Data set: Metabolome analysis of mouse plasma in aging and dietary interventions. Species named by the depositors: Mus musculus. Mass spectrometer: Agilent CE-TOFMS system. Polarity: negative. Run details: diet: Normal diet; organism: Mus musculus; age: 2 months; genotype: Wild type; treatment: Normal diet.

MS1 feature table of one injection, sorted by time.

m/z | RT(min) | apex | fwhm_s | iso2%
91.035 | 15.55 | 2.1e3 | 5 | -
121.316 | 15.55 | 2.0e3 | 5 | -
77.022 | 15.55 | 1.6e3 | 9 | -
120.204 | 15.56 | 6.0e3 | 4 | -
106.021 | 15.56 | 1.6e3 | 8 | -
344.977 | 15.59 | 1.4e3 | 24 | -
92.257 | 15.61 | 3.5e3 | 4 | -
144.995 | 15.61 | 2.5e3 | 29 | -
61.245 | 15.61 | 2.1e3 | 5 | -
132.029 | 15.61 | 2.1e3 | 11 | -
58.775 | 15.63 | 4.1e3 | 5 | -
61.764 | 15.63 | 1.5e3 | 7 | -
61.865 | 15.63 | 1.5e3 | 5 | -
61.737 | 15.63 | 1.5e3 | 3 | -
58.914 | 15.64 | 4.0e3 | 5 | -
89.027 | 15.64 | 1.9e3 | 7 | -
119.968 | 15.65 | 6.4e3 | 11 | -
61.445 | 15.65 | 1.7e3 | 6 | -
75.979 | 15.66 | 2.2e3 | 24 | -
61.705 | 15.67 | 1.4e3 | 5 | -
121.804 | 15.67 | 1.4e3 | 9 | -
123.990 | 15.68 | 1.6e3 | 11 | -
61.883 | 15.68 | 1.3e3 | 5 | -
394.977 | 15.68 | 1.3e3 | 271 | -
58.669 | 15.69 | 4.1e3 | 8 | -
58.909 | 15.69 | 4.0e3 | 9 | -
135.032 | 15.71 | 6.2e3 | 12 | -
58.941 | 15.71 | 4.5e3 | 7 | -
120.542 | 15.73 | 3.6e3 | 7 | -
194.989 | 15.73 | 2.8e3 | 16 | -
122.041 | 15.73 | 2.5e3 | 6 | -
60.863 | 15.74 | 2.6e3 | 3 | -
60.166 | 15.75 | 6.6e3 | 3 | -
92.313 | 15.75 | 3.3e3 | 5 | -
61.582 | 15.75 | 1.7e3 | 12 | -
58.820 | 15.76 | 4.4e3 | 5 | -
60.727 | 15.76 | 3.2e3 | 4 | -
118.470 | 15.76 | 1.8e3 | 7 | -
61.682 | 15.76 | 1.5e3 | 5 | -
60.441 | 15.77 | 4.2e3 | 7 | -
